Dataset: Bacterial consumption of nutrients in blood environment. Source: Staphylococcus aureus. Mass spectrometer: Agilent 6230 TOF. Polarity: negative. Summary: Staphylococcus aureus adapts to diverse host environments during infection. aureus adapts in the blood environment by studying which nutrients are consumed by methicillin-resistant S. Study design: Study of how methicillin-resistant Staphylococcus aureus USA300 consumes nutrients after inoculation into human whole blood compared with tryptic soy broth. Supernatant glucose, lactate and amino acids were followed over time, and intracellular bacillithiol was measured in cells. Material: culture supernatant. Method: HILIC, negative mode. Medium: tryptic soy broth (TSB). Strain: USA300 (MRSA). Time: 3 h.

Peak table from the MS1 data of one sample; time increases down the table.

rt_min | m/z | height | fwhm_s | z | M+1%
9.78 | 441.053 | 1.4e4 | 103 | - | -
9.78 | 292.067 | 1.3e4 | 6 | - | -
9.78 | 343.159 | 9.8e3 | 13 | - | -
9.78 | 1145.581 | 7.8e3 | 14 | 1 | 59
9.78 | 447.001 | 6.8e3 | 38 | - | -
9.80 | 333.029 | 2.2e4 | 27 | - | -
9.81 | 365.035 | 6.8e3 | 56 | - | -
9.83 | 311.024 | 6.4e3 | 75 | - | -
9.85 | 1135.552 | 1.3e4 | 14 | 1 | 69
9.85 | 495.280 | 7.8e3 | 10 | - | -
9.86 | 297.098 | 2.3e4 | 29 | 1 | 21
9.86 | 251.083 | 7.2e3 | 8 | - | -
9.86 | 1021.639 | 7.0e3 | 7 | - | -
9.88 | 755.356 | 1.0e4 | 15 | 1 | 49
9.88 | 127.014 | 7.7e3 | 79 | - | -
9.91 | 239.981 | 1.2e4 | 123 | - | -
9.91 | 350.100 | 1.0e4 | 22 | - | -
9.91 | 318.116 | 6.1e3 | 30 | - | -
9.93 | 548.195 | 2.9e4 | 9 | 1 | 28
9.93 | 323.133 | 1.2e4 | 13 | - | -
9.93 | 668.305 | 8.1e3 | 18 | - | -
9.93 | 251.089 | 7.2e3 | 9 | - | -
9.95 | 238.984 | 1.2e4 | 122 | - | -
9.95 | 417.163 | 1.0e4 | 12 | - | -
9.95 | 570.178 | 1.0e4 | 9 | - | -
9.95 | 307.092 | 9.9e3 | 7 | - | -
9.95 | 614.227 | 7.9e3 | 10 | - | -
9.95 | 555.258 | 7.6e3 | 13 | 1 | 53
9.98 | 329.145 | 1.5e4 | 12 | - | -
9.98 | 300.092 | 1.2e4 | 16 | - | -
9.98 | 385.133 | 9.2e3 | 15 | - | -
9.98 | 438.233 | 6.2e3 | 18 | - | -
10.00 | 273.075 | 4.0e4 | 16 | 1 | 19
10.00 | 452.250 | 1.7e4 | 10 | 1 | 28
10.00 | 365.129 | 1.0e4 | 17 | - | -
10.01 | 482.189 | 9.1e3 | 6 | - | -
10.01 | 652.295 | 6.1e3 | 12 | - | -
10.03 | 283.102 | 9.1e3 | 13 | - | -
10.03 | 476.196 | 8.4e3 | 41 | - | -
10.03 | 390.126 | 7.8e3 | 20 | - | -
10.05 | 513.223 | 7.5e3 | 18 | - | -
10.05 | 193.076 | 6.2e3 | 10 | - | -
10.06 | 389.116 | 4.3e4 | 25 | - | -
10.08 | 311.100 | 3.5e4 | 42 | 1 | 20
10.08 | 115.920 | 1.8e4 | 79 | - | -
10.08 | 294.055 | 7.5e3 | 10 | - | -
10.08 | 589.311 | 7.4e3 | 71 | - | -
10.08 | 177.065 | 6.2e3 | 50 | - | -
10.10 | 225.060 | 1.2e4 | 51 | - | -
10.11 | 112.039 | 5.1e4 | 48 | - | -
10.11 | 129.975 | 1.6e4 | 49 | - | -
10.11 | 142.978 | 1.5e4 | 94 | - | -
10.11 | 137.967 | 9.1e3 | 89 | - | -
10.13 | 307.066 | 4.7e4 | 13 | 1 | 17
10.13 | 229.046 | 2.0e4 | 13 | - | -
10.13 | 142.927 | 1.3e4 | 74 | - | -
10.13 | 381.185 | 6.1e3 | 13 | - | -
10.15 | 836.429 | 3.8e4 | 11 | 1 | 52
10.15 | 696.293 | 1.2e4 | 9 | 1 | 46
10.15 | 431.172 | 1.1e4 | 14 | 1 | 41
10.15 | 894.387 | 1.0e4 | 12 | 1 | 55
10.15 | 866.407 | 7.0e3 | 11 | 1 | 52
10.15 | 231.047 | 6.6e3 | 11 | - | -
10.16 | 696.296 | 1.3e4 | 11 | 1 | 42
10.16 | 904.415 | 8.4e3 | 14 | 1 | 51
10.16 | 193.073 | 7.2e3 | 24 | - | -
10.16 | 256.067 | 6.2e3 | 14 | - | -
10.16 | 764.284 | 6.0e3 | 11 | - | -
10.18 | 686.269 | 1.7e4 | 10 | - | -
10.18 | 935.518 | 1.2e4 | 10 | 1 | 58
10.18 | 417.156 | 1.2e4 | 46 | - | -
10.18 | 688.265 | 7.6e3 | 12 | 1 | 44
10.18 | 888.388 | 7.0e3 | 10 | 1 | 60
10.18 | 525.230 | 6.6e3 | 13 | - | -
10.20 | 393.153 | 1.7e4 | 12 | 1 | 27
10.20 | 447.210 | 1.4e4 | 9 | 1 | 30
10.20 | 335.107 | 1.1e4 | 12 | - | -
10.20 | 413.129 | 6.0e3 | 15 | - | -
10.21 | 601.276 | 1.7e4 | 13 | 1 | 36
10.21 | 479.193 | 6.2e3 | 15 | - | -
10.23 | 252.097 | 1.4e4 | 16 | - | -
10.23 | 409.182 | 1.4e4 | 13 | - | -
10.23 | 360.109 | 1.1e4 | 17 | - | -
10.23 | 65.999 | 9.1e3 | 47 | - | -
10.25 | 223.082 | 5.2e4 | 18 | 1 | 13
10.25 | 366.092 | 2.7e4 | 18 | 1 | 24
10.25 | 90.127 | 8.1e3 | 11 | - | -
10.25 | 290.072 | 7.4e3 | 13 | - | -
10.25 | 380.134 | 6.7e3 | 13 | - | -
10.26 | 598.282 | 2.6e4 | 10 | 1 | 38
10.26 | 571.496 | 1.0e4 | 65 | - | -
10.26 | 291.070 | 8.4e3 | 22 | - | -
10.26 | 294.060 | 7.5e3 | 11 | - | -
10.26 | 251.094 | 7.0e3 | 21 | - | -
10.26 | 403.158 | 6.3e3 | 25 | - | -
10.28 | 360.105 | 9.9e3 | 31 | - | -
10.28 | 146.923 | 9.3e3 | 73 | - | -
10.28 | 574.321 | 6.8e3 | 59 | - | -
10.30 | 112.937 | 2.5e4 | 125 | - | -
10.31 | 684.255 | 8.3e3 | 10 | 1 | 47
10.31 | 864.396 | 7.3e3 | 12 | 1 | 45
10.31 | 983.994 | 7.3e3 | 133 | - | -
10.31 | 1037.980 | 6.8e3 | 8 | - | -
10.33 | 215.031 | 4.5e4 | 88 | - | -
10.33 | 160.914 | 7.8e3 | 56 | - | -
10.33 | 111.861 | 7.7e3 | 11 | - | -
10.35 | 1165.808 | 1.2e4 | 15 | 1 | 75
10.35 | 495.300 | 9.3e3 | 61 | - | -
10.35 | 566.256 | 7.6e3 | 11 | - | -
10.35 | 381.136 | 6.5e3 | 15 | - | -
10.36 | 217.030 | 1.7e4 | 91 | - | -
10.36 | 379.138 | 1.5e4 | 10 | - | -
10.36 | 327.071 | 1.1e4 | 14 | 1 | 26
10.36 | 1021.610 | 7.9e3 | 11 | - | -
10.36 | 250.964 | 6.5e3 | 41 | - | -
10.36 | 162.911 | 6.1e3 | 65 | - | -
10.38 | 573.318 | 1.3e4 | 65 | - | -
10.38 | 349.125 | 1.3e4 | 10 | - | -
10.38 | 411.055 | 1.0e4 | 72 | - | -
10.38 | 138.860 | 7.1e3 | 103 | - | -
10.38 | 228.901 | 6.1e3 | 58 | - | -
10.40 | 463.182 | 1.4e4 | 23 | - | -
10.40 | 218.961 | 9.8e3 | 56 | - | -
10.40 | 103.975 | 6.8e3 | 22 | - | -
10.40 | 240.093 | 6.5e3 | 91 | - | -
10.41 | 249.962 | 2.6e4 | 93 | - | -
10.41 | 1065.926 | 1.3e4 | 71 | - | -
10.41 | 355.006 | 8.6e3 | 66 | - | -
10.43 | 286.949 | 2.8e4 | 43 | 1 | 17
10.43 | 81.978 | 2.1e4 | 92 | - | -
10.45 | 210.967 | 4.4e4 | 62 | 1 | 12
10.45 | 208.933 | 2.4e4 | 48 | - | -
10.45 | 146.964 | 1.9e4 | 22 | - | -
10.45 | 94.924 | 1.8e4 | 85 | - | -
10.45 | 353.009 | 1.1e4 | 57 | - | -
10.45 | 157.009 | 1.1e4 | 94 | - | -
10.45 | 136.975 | 8.7e3 | 26 | - | -
10.45 | 209.972 | 8.3e3 | 82 | - | -
10.46 | 92.927 | 2.7e4 | 84 | - | -
10.48 | 136.862 | 4.3e4 | 105 | - | -
10.48 | 136.887 | 3.3e4 | 92 | 1 | 15
10.48 | 296.052 | 1.4e4 | 7 | - | -
10.48 | 248.038 | 9.9e3 | 78 | - | -
10.48 | 357.132 | 8.8e3 | 32 | - | -
10.48 | 555.131 | 8.2e3 | 70 | 1 | 38
10.50 | 155.011 | 3.1e4 | 63 | - | -
10.50 | 454.183 | 2.8e4 | 19 | 1 | 24
10.50 | 252.061 | 2.3e4 | 17 | - | -
10.50 | 160.841 | 1.0e4 | 55 | - | -
10.50 | 595.143 | 9.9e3 | 12 | 1 | 37
10.50 | 182.030 | 9.2e3 | 41 | - | -
10.50 | 403.179 | 8.6e3 | 13 | - | -
10.50 | 481.181 | 6.4e3 | 12 | - | -
10.50 | 275.040 | 6.3e3 | 59 | - | -
10.51 | 376.166 | 1.8e4 | 20 | - | -
10.51 | 279.081 | 9.3e3 | 20 | - | -
10.51 | 186.001 | 9.0e3 | 49 | - | -
10.51 | 254.058 | 8.8e3 | 19 | - | -
10.51 | 378.160 | 8.2e3 | 12 | - | -
10.53 | 330.077 | 4.6e4 | 21 | 1 | 14
10.53 | 194.101 | 1.2e4 | 21 | - | -
10.53 | 184.072 | 9.2e3 | 20 | - | -
10.53 | 485.199 | 7.1e3 | 11 | - | -
10.53 | 176.043 | 6.7e3 | 17 | - | -
10.53 | 250.964 | 6.4e3 | 51 | - | -
10.55 | 174.044 | 9.1e3 | 20 | - | -
10.55 | 83.975 | 8.7e3 | 49 | - | -
10.55 | 268.038 | 7.2e3 | 57 | - | -
10.55 | 633.264 | 6.1e3 | 14 | - | -
10.56 | 162.838 | 9.4e3 | 60 | - | -
10.60 | 393.151 | 3.6e4 | 9 | 1 | 25
10.60 | 389.155 | 2.5e4 | 6 | - | -
10.60 | 631.250 | 2.4e4 | 9 | 1 | 35
10.60 | 507.147 | 9.0e3 | 9 | 1 | 33
10.60 | 461.142 | 7.3e3 | 9 | - | -
10.60 | 390.167 | 6.6e3 | 7 | - | -
10.61 | 391.158 | 7.6e3 | 8 | - | -
10.61 | 451.121 | 7.3e3 | 5 | - | -
10.61 | 600.243 | 6.6e3 | 11 | - | -
10.61 | 591.281 | 6.2e3 | 11 | - | -
10.63 | 353.181 | 1.1e4 | 10 | - | -
10.63 | 741.324 | 1.0e4 | 8 | 1 | 44
10.65 | 676.305 | 5.1e4 | 9 | 1 | 35
10.65 | 362.145 | 3.2e4 | 12 | 1 | 27
10.65 | 398.123 | 1.7e4 | 12 | 1 | 27
10.65 | 665.301 | 1.4e4 | 11 | 1 | 40
10.65 | 734.263 | 1.1e4 | 9 | 1 | 51
10.65 | 698.286 | 7.9e3 | 8 | 1 | 48
10.66 | 296.097 | 5.2e4 | 8 | - | -
10.66 | 250.093 | 4.5e4 | 9 | - | -
10.66 | 251.093 | 9.3e3 | 18 | - | -
10.66 | 609.157 | 7.0e3 | 9 | - | -
10.66 | 571.131 | 6.5e3 | 9 | - | -
10.68 | 353.012 | 9.6e3 | 7 | - | -
10.68 | 1037.993 | 7.1e3 | 60 | - | -
10.71 | 309.154 | 1.2e4 | 8 | - | -
10.71 | 618.672 | 6.0e3 | 81 | 2 | 72
10.73 | 441.208 | 6.8e3 | 15 | 1 | 43
10.75 | 406.149 | 1.2e4 | 8 | - | -
10.76 | 566.257 | 1.5e4 | 6 | - | -
10.76 | 351.085 | 7.7e3 | 28 | - | -
10.76 | 350.102 | 6.2e3 | 6 | - | -
10.78 | 568.213 | 3.4e4 | 6 | 1 | 28
10.78 | 770.341 | 1.5e4 | 5 | 1 | 38
10.78 | 590.195 | 9.4e3 | 8 | - | -
10.78 | 486.185 | 6.2e3 | 7 | 1 | 51
10.80 | 407.166 | 1.1e4 | 32 | - | -
10.80 | 705.330 | 1.1e4 | 7 | - | -
10.81 | 967.397 | 2.7e4 | 7 | 1 | 48
10.81 | 264.109 | 2.6e4 | 8 | 1 | 20
10.81 | 945.415 | 1.5e4 | 8 | 1 | 55
10.81 | 768.895 | 9.8e3 | 10 | 2 | 79
10.83 | 310.114 | 2.9e4 | 8 | - | -
10.83 | 297.101 | 2.3e4 | 5 | - | -
10.83 | 513.222 | 2.1e4 | 6 | 1 | 31
10.83 | 535.206 | 8.8e3 | 7 | - | -
10.83 | 557.186 | 8.1e3 | 8 | - | -
10.83 | 333.084 | 8.0e3 | 7 | - | -
10.83 | 355.063 | 7.0e3 | 6 | - | -
10.83 | 358.045 | 6.0e3 | 12 | - | -
10.86 | 420.164 | 1.8e4 | 6 | - | -
10.88 | 277.107 | 2.5e4 | 7 | 1 | 15
10.88 | 479.227 | 1.8e4 | 7 | - | -
10.88 | 720.300 | 1.4e4 | 10 | 1 | 46
10.88 | 111.868 | 7.4e3 | 24 | - | -
10.90 | 355.122 | 2.3e4 | 6 | 1 | 21
10.93 | 638.267 | 4.8e4 | 6 | 1 | 32
10.93 | 818.407 | 4.4e4 | 6 | 1 | 44
10.93 | 648.296 | 3.4e4 | 6 | 1 | 36
10.93 | 840.389 | 2.2e4 | 6 | 1 | 50
10.93 | 716.283 | 1.4e4 | 6 | - | -
10.93 | 678.276 | 1.3e4 | 7 | 1 | 39
10.93 | 706.256 | 1.2e4 | 7 | 1 | 41
10.93 | 774.242 | 1.0e4 | 7 | - | -
10.93 | 1183.609 | 1.0e4 | 5 | 1 | 53
10.93 | 670.277 | 9.9e3 | 6 | 1 | 60
10.93 | 696.229 | 8.5e3 | 6 | - | -
10.93 | 898.345 | 8.3e3 | 6 | - | -
10.93 | 784.271 | 7.9e3 | 7 | - | -
10.95 | 419.092 | 7.4e3 | 4 | - | -
10.96 | 697.239 | 8.1e3 | 9 | 2 | 51
10.96 | 63.982 | 6.8e3 | 66 | - | -
10.96 | 686.265 | 6.6e3 | 7 | - | -
10.98 | 291.121 | 2.0e4 | 7 | 1 | 18
10.98 | 369.138 | 1.7e4 | 9 | 1 | 21
10.98 | 493.243 | 9.8e3 | 6 | - | -
10.98 | 686.259 | 7.8e3 | 8 | 2 | 59
10.98 | 571.129 | 7.0e3 | 7 | - | -
11.00 | 500.184 | 1.3e4 | 12 | 1 | 33
11.00 | 424.168 | 6.8e3 | 25 | - | -
11.01 | 422.168 | 1.5e4 | 24 | - | -
11.01 | 431.024 | 1.1e4 | 99 | - | -
11.01 | 232.934 | 8.8e3 | 41 | - | -
11.03 | 353.008 | 9.5e3 | 27 | - | -
11.03 | 121.943 | 8.4e3 | 35 | - | -
11.03 | 270.954 | 7.5e3 | 65 | - | -
11.03 | 420.997 | 7.0e3 | 91 | - | -
11.03 | 577.028 | 6.1e3 | 27 | - | -
11.05 | 172.940 | 3.4e4 | 27 | - | -
11.05 | 335.061 | 2.1e4 | 77 | - | -
11.05 | 651.345 | 2.0e4 | 6 | 1 | 36
11.05 | 204.969 | 1.3e4 | 93 | - | -
11.05 | 499.010 | 9.2e3 | 96 | - | -
11.05 | 225.062 | 6.1e3 | 20 | - | -
11.06 | 140.985 | 3.0e4 | 105 | - | -
11.06 | 164.946 | 2.8e4 | 67 | - | -
11.06 | 104.953 | 2.7e4 | 95 | - | -
11.06 | 357.040 | 1.4e4 | 94 | - | -
11.06 | 90.135 | 9.0e3 | 12 | - | -
11.06 | 365.035 | 6.0e3 | 33 | - | -
11.08 | 239.088 | 3.3e4 | 112 | - | -
11.08 | 130.956 | 1.8e4 | 79 | - | -
11.08 | 225.061 | 7.0e3 | 14 | - | -
11.08 | 374.905 | 5.9e3 | 89 | - | -
11.10 | 153.972 | 6.8e3 | 26 | - | -
11.11 | 498.174 | 1.7e4 | 62 | - | -
11.11 | 90.130 | 9.8e3 | 13 | - | -
11.13 | 297.046 | 5.1e4 | 81 | - | -
11.13 | 550.261 | 2.0e4 | 6 | 1 | 26
11.13 | 363.037 | 1.5e4 | 102 | - | -
11.13 | 98.957 | 1.0e4 | 58 | - | -
11.13 | 509.041 | 8.6e3 | 99 | - | -
11.13 | 681.356 | 6.1e3 | 4 | - | -
11.15 | 119.946 | 2.2e4 | 35 | - | -
11.15 | 375.064 | 1.5e4 | 26 | - | -
11.15 | 154.972 | 1.5e4 | 28 | - | -
11.15 | 629.261 | 1.3e4 | 7 | - | -
11.15 | 316.947 | 9.6e3 | 95 | - | -
11.15 | 351.096 | 9.4e3 | 8 | - | -
11.15 | 651.241 | 7.1e3 | 7 | - | -
11.15 | 126.954 | 6.7e3 | 35 | - | -
11.16 | 667.340 | 1.3e4 | 5 | 1 | 41
11.16 | 547.118 | 6.0e3 | 5 | - | -
11.16 | 566.998 | 5.9e3 | 28 | - | -
11.18 | 238.930 | 1.2e4 | 90 | - | -
11.18 | 499.171 | 1.1e4 | 65 | - | -
11.18 | 323.073 | 8.7e3 | 61 | - | -
11.18 | 306.918 | 8.5e3 | 94 | - | -
11.18 | 298.050 | 7.1e3 | 75 | - | -
11.20 | 342.163 | 4.2e4 | 5 | - | -
11.20 | 264.147 | 4.0e4 | 6 | - | -
11.20 | 266.143 | 1.4e4 | 6 | - | -
11.20 | 466.267 | 8.8e3 | 4 | - | -
11.23 | 744.338 | 7.1e3 | 8 | 1 | 51
11.26 | 245.124 | 1.2e4 | 5 | - | -
11.26 | 463.197 | 1.0e4 | 6 | - | -
11.26 | 281.102 | 9.2e3 | 5 | - | -
11.26 | 319.066 | 6.7e3 | 5 | - | -
11.28 | 290.109 | 2.4e4 | 5 | - | -
11.28 | 228.116 | 1.6e4 | 5 | - | -
11.30 | 301.129 | 3.0e4 | 5 | 1 | 18
11.30 | 337.106 | 2.8e4 | 4 | 1 | 19
11.30 | 415.124 | 2.3e4 | 5 | - | -
11.30 | 316.114 | 2.0e4 | 8 | - | -
11.30 | 353.101 | 2.0e4 | 6 | - | -
11.30 | 352.092 | 1.4e4 | 6 | - | -
11.30 | 355.100 | 7.8e3 | 4 | - | -
11.30 | 354.098 | 7.1e3 | 4 | - | -
11.31 | 293.100 | 3.9e4 | 5 | - | -
11.31 | 257.124 | 2.3e4 | 8 | - | -
11.31 | 371.121 | 1.9e4 | 7 | - | -
11.31 | 501.247 | 1.5e4 | 4 | - | -
11.31 | 431.118 | 1.2e4 | 4 | - | -
11.31 | 335.150 | 1.0e4 | 14 | - | -
11.31 | 260.123 | 9.1e3 | 7 | - | -
11.33 | 629.308 | 4.2e4 | 5 | 1 | 39
11.33 | 375.151 | 3.2e4 | 4 | - | -
11.33 | 373.206 | 2.5e4 | 5 | - | -
11.33 | 566.275 | 2.0e4 | 4 | - | -
11.33 | 330.141 | 1.8e4 | 5 | - | -
11.33 | 402.192 | 1.1e4 | 9 | - | -
11.33 | 399.097 | 9.5e3 | 4 | - | -
11.33 | 212.020 | 7.4e3 | 11 | - | -
11.33 | 516.255 | 6.3e3 | 4 | - | -
11.35 | 535.298 | 3.7e4 | 4 | 1 | 45
11.35 | 396.188 | 2.9e4 | 5 | - | -
11.35 | 803.420 | 1.4e4 | 4 | - | -
11.35 | 590.334 | 1.2e4 | 4 | - | -
11.35 | 486.254 | 9.2e3 | 7 | - | -
11.35 | 774.446 | 8.8e3 | 4 | - | -
11.35 | 359.194 | 8.2e3 | 4 | - | -
11.35 | 786.479 | 7.8e3 | 4 | - | -
11.35 | 592.289 | 7.5e3 | 7 | - | -
11.35 | 586.319 | 6.2e3 | 9 | - | -
11.36 | 423.224 | 5.1e4 | 7 | 1 | 22
11.36 | 673.400 | 3.5e4 | 4 | - | -
11.36 | 485.229 | 2.6e4 | 5 | - | -
11.36 | 380.228 | 2.6e4 | 5 | - | -
11.36 | 705.373 | 1.6e4 | 5 | - | -
11.36 | 447.231 | 1.5e4 | 5 | - | -
11.36 | 526.331 | 1.5e4 | 4 | - | -
11.36 | 480.210 | 1.3e4 | 4 | - | -
11.36 | 789.474 | 7.6e3 | 6 | - | -
11.36 | 210.085 | 7.3e3 | 4 | - | -
11.38 | 746.356 | 3.7e4 | 7 | 1 | 45
11.38 | 684.383 | 2.4e4 | 5 | 1 | 44
11.38 | 471.242 | 2.0e4 | 5 | - | -
11.38 | 812.433 | 1.9e4 | 7 | 1 | 45
11.38 | 920.465 | 1.9e4 | 5 | 1 | 55
11.38 | 357.249 | 1.6e4 | 9 | 1 | 29
11.38 | 720.356 | 1.3e4 | 8 | - | -
11.38 | 546.249 | 1.0e4 | 8 | - | -
11.38 | 768.339 | 8.8e3 | 9 | - | -
11.38 | 751.390 | 8.2e3 | 4 | - | -
11.38 | 894.466 | 8.1e3 | 6 | - | -
11.38 | 371.265 | 8.1e3 | 5 | - | -
11.38 | 752.380 | 7.0e3 | 4 | - | -
11.38 | 798.377 | 7.0e3 | 4 | - | -
11.38 | 858.489 | 6.8e3 | 4 | - | -
11.38 | 942.447 | 6.4e3 | 6 | - | -
11.40 | 502.284 | 3.8e4 | 6 | - | -
11.40 | 676.392 | 3.2e4 | 7 | 1 | 31
11.40 | 1096.668 | 2.4e4 | 4 | 1 | 57
11.40 | 367.123 | 1.7e4 | 7 | - | -
11.40 | 640.401 | 1.4e4 | 6 | - | -
11.40 | 698.377 | 1.1e4 | 6 | - | -
11.40 | 923.554 | 1.0e4 | 6 | - | -
11.40 | 770.426 | 1.0e4 | 4 | - | -
11.40 | 408.198 | 1.0e4 | 6 | - | -
11.40 | 642.325 | 9.8e3 | 4 | - | -
11.40 | 632.297 | 7.3e3 | 6 | - | -
11.41 | 675.383 | 1.9e4 | 9 | - | -
11.41 | 510.268 | 6.0e3 | 4 | - | -
11.43 | 290.036 | 4.9e4 | 6 | 1 | 9
11.43 | 331.112 | 4.7e4 | 8 | 1 | 16
11.43 | 695.438 | 4.7e4 | 8 | 1 | 37
11.43 | 520.286 | 4.5e4 | 6 | - | -
11.43 | 366.213 | 4.2e4 | 8 | 1 | 26
11.43 | 543.309 | 2.9e4 | 8 | 1 | 31
11.43 | 350.154 | 2.7e4 | 9 | - | -
11.43 | 219.108 | 2.1e4 | 10 | - | -
11.43 | 222.048 | 2.0e4 | 12 | - | -
11.43 | 731.414 | 1.9e4 | 7 | 1 | 39
11.43 | 717.418 | 1.5e4 | 7 | 1 | 37
11.43 | 414.143 | 1.4e4 | 12 | - | -
11.43 | 560.298 | 1.4e4 | 7 | - | -
11.43 | 403.125 | 1.0e4 | 6 | - | -
11.43 | 619.301 | 8.0e3 | 9 | - | -
11.43 | 444.222 | 7.7e3 | 5 | - | -
11.45 | 369.196 | 4.9e4 | 9 | 1 | 18
